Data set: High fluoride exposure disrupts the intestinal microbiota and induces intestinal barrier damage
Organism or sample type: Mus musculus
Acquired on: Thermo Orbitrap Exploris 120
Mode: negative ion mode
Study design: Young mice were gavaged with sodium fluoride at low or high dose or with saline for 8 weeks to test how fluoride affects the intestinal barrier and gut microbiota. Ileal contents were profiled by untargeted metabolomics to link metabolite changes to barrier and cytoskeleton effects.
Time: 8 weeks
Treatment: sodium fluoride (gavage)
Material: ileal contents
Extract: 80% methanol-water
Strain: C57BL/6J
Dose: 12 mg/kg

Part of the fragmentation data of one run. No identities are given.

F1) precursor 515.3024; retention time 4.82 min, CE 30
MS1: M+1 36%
strong (>30%): 515.300
weak (<5%): 453.300 471.310

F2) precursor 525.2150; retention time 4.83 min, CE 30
strong (>30%): 96.960 152.995
medium (5-30%): 78.959 116.928 153.999 437.266 438.270
weak (<5%): 171.006 479.340 487.307

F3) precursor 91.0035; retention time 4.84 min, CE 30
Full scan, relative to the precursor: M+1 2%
strong (>30%): 44.998

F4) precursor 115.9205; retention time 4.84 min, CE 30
strong (>30%): 115.920
weak (<5%): 99.926

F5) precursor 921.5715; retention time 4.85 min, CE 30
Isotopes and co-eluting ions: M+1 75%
strong (>30%): 515.300
medium (5-30%): 516.303

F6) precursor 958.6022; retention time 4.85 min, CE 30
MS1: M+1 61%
strong (>30%): 552.331
medium (5-30%): 553.335

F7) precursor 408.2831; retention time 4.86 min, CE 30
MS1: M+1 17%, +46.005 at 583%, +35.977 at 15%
strong (>30%): 408.281
weak (<5%): 217.041

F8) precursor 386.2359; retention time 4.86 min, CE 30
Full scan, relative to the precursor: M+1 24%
strong (>30%): 386.235
weak (<5%): 131.082 173.092

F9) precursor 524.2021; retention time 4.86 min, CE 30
strong (>30%): 152.995 437.266
medium (5-30%): 78.959 96.960 116.928
weak (<5%): 117.928 171.006

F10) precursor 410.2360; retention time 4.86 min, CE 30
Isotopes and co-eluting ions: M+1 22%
strong (>30%): 410.235
weak (<5%): 152.995 213.186

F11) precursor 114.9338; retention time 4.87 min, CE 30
strong (>30%): 114.934
weak (<5%): 41.999 97.931 99.926

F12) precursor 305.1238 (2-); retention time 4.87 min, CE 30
strong (>30%): 305.124
weak (<5%): 96.960 513.290 514.289

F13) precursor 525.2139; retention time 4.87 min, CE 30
strong (>30%): 96.960 152.995
medium (5-30%): 78.959 116.928 437.266 438.270
weak (<5%): 117.928 153.999 171.006 479.337

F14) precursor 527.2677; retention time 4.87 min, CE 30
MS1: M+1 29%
strong (>30%): 527.266
medium (5-30%): 96.960
weak (<5%): 80.965 98.956 116.928 117.928 152.996 155.000 439.273 480.331

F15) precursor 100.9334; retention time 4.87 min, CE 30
strong (>30%): 100.933
weak (<5%): 73.029

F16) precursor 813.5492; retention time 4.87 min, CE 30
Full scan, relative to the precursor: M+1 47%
strong (>30%): 407.277 408.282
medium (5-30%): 405.263 406.267 409.285

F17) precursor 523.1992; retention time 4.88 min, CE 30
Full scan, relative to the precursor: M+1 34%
strong (>30%): 96.960 116.928 152.995
medium (5-30%): 78.959 117.928 153.999 437.266 438.269
weak (<5%): 118.926 171.006

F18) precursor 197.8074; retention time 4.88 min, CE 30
strong (>30%): 162.839 197.808
medium (5-30%): 160.842
weak (<5%): 108.068

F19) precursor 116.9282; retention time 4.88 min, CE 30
strong (>30%): 116.928
weak (<5%): 73.029 99.926

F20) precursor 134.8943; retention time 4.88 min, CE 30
strong (>30%): 134.894
weak (<5%): 117.917

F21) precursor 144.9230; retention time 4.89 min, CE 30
strong (>30%): 100.933
weak (<5%): 101.933

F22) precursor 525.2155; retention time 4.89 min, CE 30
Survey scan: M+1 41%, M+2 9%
strong (>30%): 116.928 117.928
medium (5-30%): 96.960 152.996 438.269 490.202
weak (<5%): 78.959 153.999 439.269

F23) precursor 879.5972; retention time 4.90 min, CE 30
strong (>30%): 471.240 471.311
medium (5-30%): 472.243 472.316
weak (<5%): 407.279

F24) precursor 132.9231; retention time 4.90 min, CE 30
strong (>30%): 115.920 132.923
medium (5-30%): 100.933
weak (<5%): 116.920

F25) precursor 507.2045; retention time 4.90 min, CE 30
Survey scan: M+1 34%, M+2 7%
strong (>30%): 305.124 491.197
medium (5-30%): 100.933 101.933 116.928 117.928 281.249 473.187 490.199
weak (<5%): 447.206

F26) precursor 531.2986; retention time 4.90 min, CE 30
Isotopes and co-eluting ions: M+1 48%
strong (>30%): 531.298
weak (<5%): 59.034

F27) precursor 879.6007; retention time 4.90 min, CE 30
strong (>30%): 471.240 471.311
medium (5-30%): 472.243 472.316

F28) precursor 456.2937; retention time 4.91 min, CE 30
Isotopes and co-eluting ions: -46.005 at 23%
strong (>30%): 410.288
medium (5-30%): 408.283 409.285
weak (<5%): 407.280

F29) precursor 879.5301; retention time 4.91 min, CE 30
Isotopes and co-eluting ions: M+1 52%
strong (>30%): 471.240 471.312
weak (<5%): 472.244

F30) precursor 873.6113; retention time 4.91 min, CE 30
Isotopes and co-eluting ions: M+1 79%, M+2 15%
strong (>30%): 465.319
medium (5-30%): 466.323

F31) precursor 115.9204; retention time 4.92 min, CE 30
strong (>30%): 115.920
weak (<5%): 99.926

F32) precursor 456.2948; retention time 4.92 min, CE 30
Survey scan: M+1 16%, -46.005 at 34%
strong (>30%): 410.288
medium (5-30%): 408.282 409.285
weak (<5%): 407.279

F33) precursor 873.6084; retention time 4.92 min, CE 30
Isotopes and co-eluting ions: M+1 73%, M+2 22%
strong (>30%): 465.319
medium (5-30%): 466.323

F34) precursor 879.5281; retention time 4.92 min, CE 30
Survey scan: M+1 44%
strong (>30%): 471.241 471.312
weak (<5%): 472.244

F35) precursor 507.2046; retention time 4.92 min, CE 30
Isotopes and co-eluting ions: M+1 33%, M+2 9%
strong (>30%): 305.124 491.197
medium (5-30%): 100.933 101.933 116.928 117.928 281.247 473.187 490.196
weak (<5%): 118.927

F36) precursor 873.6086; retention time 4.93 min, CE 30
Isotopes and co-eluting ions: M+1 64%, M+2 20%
strong (>30%): 465.320 466.323
weak (<5%): 467.326

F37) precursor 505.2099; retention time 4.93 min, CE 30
strong (>30%): 487.188
medium (5-30%): 96.960 96.970 98.939 100.933 114.934 116.928 143.046 177.034 469.188

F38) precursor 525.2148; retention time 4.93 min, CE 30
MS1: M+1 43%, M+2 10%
strong (>30%): 116.928 117.928 118.926
medium (5-30%): 96.960 152.996 155.000 439.271 490.201 491.204
weak (<5%): 153.999

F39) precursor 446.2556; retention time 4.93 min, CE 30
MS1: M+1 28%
strong (>30%): 408.283
medium (5-30%): 74.038 101.969 160.842 401.031 407.280 410.287
weak (<5%): 110.949

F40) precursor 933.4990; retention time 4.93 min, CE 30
strong (>30%): 116.928 525.249
medium (5-30%): 152.995 407.281 437.267 438.271 465.321 466.322 527.268
weak (<5%): 526.255

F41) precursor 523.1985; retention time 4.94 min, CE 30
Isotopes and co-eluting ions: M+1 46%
strong (>30%): 114.934 116.928 152.996
medium (5-30%): 78.959 96.960 437.267
weak (<5%): 117.929 171.007 295.265

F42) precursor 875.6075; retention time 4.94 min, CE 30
strong (>30%): 465.320 466.324 467.327

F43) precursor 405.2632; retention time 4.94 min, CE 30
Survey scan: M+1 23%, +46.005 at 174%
strong (>30%): 405.263
weak (<5%): 361.273

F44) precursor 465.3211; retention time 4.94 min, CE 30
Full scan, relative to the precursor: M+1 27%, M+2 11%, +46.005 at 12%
strong (>30%): 465.315
medium (5-30%): 435.310
weak (<5%): 73.029 96.960 391.282 447.310

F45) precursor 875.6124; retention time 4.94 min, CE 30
strong (>30%): 465.320 466.324 467.326

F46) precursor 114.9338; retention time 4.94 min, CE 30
strong (>30%): 114.934
medium (5-30%): 99.926
weak (<5%): 71.014 97.931

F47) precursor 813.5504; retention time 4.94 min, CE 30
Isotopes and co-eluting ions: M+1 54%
strong (>30%): 405.263 407.279
weak (<5%): 406.267

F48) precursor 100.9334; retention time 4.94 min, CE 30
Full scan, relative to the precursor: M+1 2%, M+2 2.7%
strong (>30%): 100.933
weak (<5%): 73.029

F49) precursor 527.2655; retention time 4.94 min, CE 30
strong (>30%): 527.266
medium (5-30%): 116.928
weak (<5%): 78.986 96.960 98.956 117.928 118.926 152.996 155.000 491.204

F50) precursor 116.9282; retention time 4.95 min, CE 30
strong (>30%): 116.928
weak (<5%): 73.029 99.926

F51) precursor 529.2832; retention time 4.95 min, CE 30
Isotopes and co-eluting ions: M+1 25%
strong (>30%): 529.281
weak (<5%): 96.960

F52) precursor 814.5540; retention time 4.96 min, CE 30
strong (>30%): 407.278
medium (5-30%): 405.263 406.267 408.282

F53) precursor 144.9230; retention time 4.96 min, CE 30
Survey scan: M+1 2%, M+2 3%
strong (>30%): 100.933
weak (<5%): 101.934

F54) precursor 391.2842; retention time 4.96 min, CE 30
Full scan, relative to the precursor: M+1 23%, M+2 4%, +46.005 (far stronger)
strong (>30%): 391.283
weak (<5%): 391.151 391.178 391.389 391.418

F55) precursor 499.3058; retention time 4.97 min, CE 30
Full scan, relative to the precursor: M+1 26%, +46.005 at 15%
strong (>30%): 499.304
weak (<5%): 55.479

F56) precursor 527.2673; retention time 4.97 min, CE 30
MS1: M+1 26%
strong (>30%): 527.266
weak (<5%): 78.986 96.960 116.928 152.995

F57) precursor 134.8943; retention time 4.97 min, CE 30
strong (>30%): 134.894
weak (<5%): 134.866 134.921

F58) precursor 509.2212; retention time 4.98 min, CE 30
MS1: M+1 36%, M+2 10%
strong (>30%): 116.928 281.248 305.124 463.303
medium (5-30%): 80.965 96.960 140.012 152.996 447.212 491.197

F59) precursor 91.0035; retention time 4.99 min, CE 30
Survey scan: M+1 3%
strong (>30%): 44.998

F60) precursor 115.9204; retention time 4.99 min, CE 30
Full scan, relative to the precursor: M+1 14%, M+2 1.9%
strong (>30%): 115.920
medium (5-30%): 99.926

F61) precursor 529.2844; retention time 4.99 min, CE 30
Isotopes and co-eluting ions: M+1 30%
strong (>30%): 529.279
weak (<5%): 96.960 439.191 483.180

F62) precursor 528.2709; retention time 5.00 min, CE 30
strong (>30%): 528.270
weak (<5%): 58.586 58.698 96.960

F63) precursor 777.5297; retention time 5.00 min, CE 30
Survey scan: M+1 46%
strong (>30%): 385.237
medium (5-30%): 386.241

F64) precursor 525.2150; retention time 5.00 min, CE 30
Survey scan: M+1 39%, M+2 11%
strong (>30%): 152.995
medium (5-30%): 78.959 96.960 116.928 437.266 438.270
weak (<5%): 153.999 171.006

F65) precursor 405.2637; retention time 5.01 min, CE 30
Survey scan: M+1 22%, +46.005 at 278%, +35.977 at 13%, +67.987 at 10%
strong (>30%): 405.262
weak (<5%): 361.274

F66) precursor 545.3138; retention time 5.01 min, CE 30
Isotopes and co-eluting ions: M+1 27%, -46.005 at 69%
strong (>30%): 545.314
weak (<5%): 80.965 116.928 152.996 499.175 499.300 510.102

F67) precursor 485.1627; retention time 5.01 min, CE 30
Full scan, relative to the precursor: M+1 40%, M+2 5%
strong (>30%): 467.152 485.162
medium (5-30%): 100.933 116.928 255.232 256.236 423.162 441.175
weak (<5%): 53.908 441.298

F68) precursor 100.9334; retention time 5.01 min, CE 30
strong (>30%): 100.933
weak (<5%): 73.029

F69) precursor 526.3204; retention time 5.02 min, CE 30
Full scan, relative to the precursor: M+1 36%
strong (>30%): 96.960 116.928 117.928 152.996 439.272 480.314
medium (5-30%): 153.999 155.000 438.269 490.204

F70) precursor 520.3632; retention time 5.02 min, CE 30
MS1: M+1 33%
strong (>30%): 520.362
medium (5-30%): 130.087

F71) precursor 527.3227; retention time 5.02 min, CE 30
strong (>30%): 96.960

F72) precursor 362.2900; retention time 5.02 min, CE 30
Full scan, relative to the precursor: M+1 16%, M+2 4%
strong (>30%): 80.965 81.953 158.939 192.879 202.929 276.875
medium (5-30%): 62.955 96.039

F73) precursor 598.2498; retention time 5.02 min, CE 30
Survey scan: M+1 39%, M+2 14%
strong (>30%): 116.928

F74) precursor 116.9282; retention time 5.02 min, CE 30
strong (>30%): 116.928
weak (<5%): 73.029 99.926

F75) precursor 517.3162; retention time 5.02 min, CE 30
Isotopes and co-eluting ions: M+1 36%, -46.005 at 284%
strong (>30%): 471.311 517.313
weak (<5%): 472.312 473.296

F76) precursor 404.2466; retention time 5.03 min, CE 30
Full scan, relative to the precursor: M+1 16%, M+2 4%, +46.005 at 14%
strong (>30%): 404.247

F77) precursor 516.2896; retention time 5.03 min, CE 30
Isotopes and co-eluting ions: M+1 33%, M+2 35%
strong (>30%): 471.311
medium (5-30%): 96.960 200.858 448.306 472.312 480.344
weak (<5%): 57.890 88.883 131.092 402.974

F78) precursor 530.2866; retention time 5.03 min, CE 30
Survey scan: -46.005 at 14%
strong (>30%): 530.285
weak (<5%): 58.922 96.960

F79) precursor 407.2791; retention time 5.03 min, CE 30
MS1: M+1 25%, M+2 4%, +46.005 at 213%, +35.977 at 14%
strong (>30%): 407.278
weak (<5%): 407.136 407.391 407.419

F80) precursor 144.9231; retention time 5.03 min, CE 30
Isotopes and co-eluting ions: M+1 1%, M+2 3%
strong (>30%): 100.933
weak (<5%): 101.933

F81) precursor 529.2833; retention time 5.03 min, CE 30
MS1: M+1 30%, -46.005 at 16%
strong (>30%): 529.281
weak (<5%): 96.960

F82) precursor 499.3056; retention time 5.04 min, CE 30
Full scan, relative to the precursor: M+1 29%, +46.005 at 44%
strong (>30%): 499.304
weak (<5%): 437.312

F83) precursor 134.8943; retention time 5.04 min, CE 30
strong (>30%): 134.894
weak (<5%): 134.868 134.922

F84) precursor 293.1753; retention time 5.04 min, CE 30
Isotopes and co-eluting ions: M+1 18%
strong (>30%): 221.154 236.105 293.178
medium (5-30%): 71.014 96.960 220.146
weak (<5%): 237.110

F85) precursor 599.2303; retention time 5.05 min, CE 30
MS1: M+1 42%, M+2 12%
strong (>30%): 599.230
medium (5-30%): 116.928 537.231
weak (<5%): 100.933 117.928 493.240 538.233 555.243 581.220 584.208

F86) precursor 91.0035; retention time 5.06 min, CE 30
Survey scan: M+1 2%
strong (>30%): 44.998

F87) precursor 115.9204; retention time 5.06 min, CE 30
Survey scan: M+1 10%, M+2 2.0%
strong (>30%): 115.920
weak (<5%): 99.926

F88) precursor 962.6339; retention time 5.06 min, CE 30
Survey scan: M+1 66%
strong (>30%): 554.347
medium (5-30%): 555.351

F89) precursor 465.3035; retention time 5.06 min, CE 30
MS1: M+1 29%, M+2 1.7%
strong (>30%): 465.306
medium (5-30%): 96.960
weak (<5%): 419.280

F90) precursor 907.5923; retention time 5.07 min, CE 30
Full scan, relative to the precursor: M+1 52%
strong (>30%): 499.305
medium (5-30%): 500.308

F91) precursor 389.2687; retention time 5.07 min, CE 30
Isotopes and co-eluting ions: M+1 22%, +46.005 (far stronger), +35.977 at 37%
strong (>30%): 389.268
weak (<5%): 389.136 389.371 389.401

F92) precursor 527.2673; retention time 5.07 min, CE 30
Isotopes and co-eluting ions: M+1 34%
strong (>30%): 527.266
weak (<5%): 58.586 96.960

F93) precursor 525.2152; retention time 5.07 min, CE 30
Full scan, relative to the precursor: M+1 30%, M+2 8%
strong (>30%): 116.928 152.995
medium (5-30%): 78.959 153.999 437.267 438.270
weak (<5%): 96.960 140.012 171.006

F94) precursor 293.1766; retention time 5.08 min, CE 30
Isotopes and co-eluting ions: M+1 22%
strong (>30%): 293.178
medium (5-30%): 96.960 220.146 221.154 236.105
weak (<5%): 71.014 79.957 85.981 215.200 237.109

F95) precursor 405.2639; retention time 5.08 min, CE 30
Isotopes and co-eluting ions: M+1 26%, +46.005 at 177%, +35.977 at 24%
strong (>30%): 405.263
medium (5-30%): 361.274

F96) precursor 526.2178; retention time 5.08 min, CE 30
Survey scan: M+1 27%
strong (>30%): 116.928 152.996
medium (5-30%): 78.959 96.960 117.928 153.999 155.000 438.270 439.272 490.201

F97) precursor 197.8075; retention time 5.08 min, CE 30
strong (>30%): 162.839 197.808
medium (5-30%): 160.842

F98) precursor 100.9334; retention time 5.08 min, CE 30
strong (>30%): 100.933
weak (<5%): 99.926 100.960 101.024

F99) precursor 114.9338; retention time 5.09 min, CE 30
strong (>30%): 114.934
weak (<5%): 97.931 99.926

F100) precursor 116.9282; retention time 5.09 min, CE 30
strong (>30%): 116.928
weak (<5%): 73.029 99.926
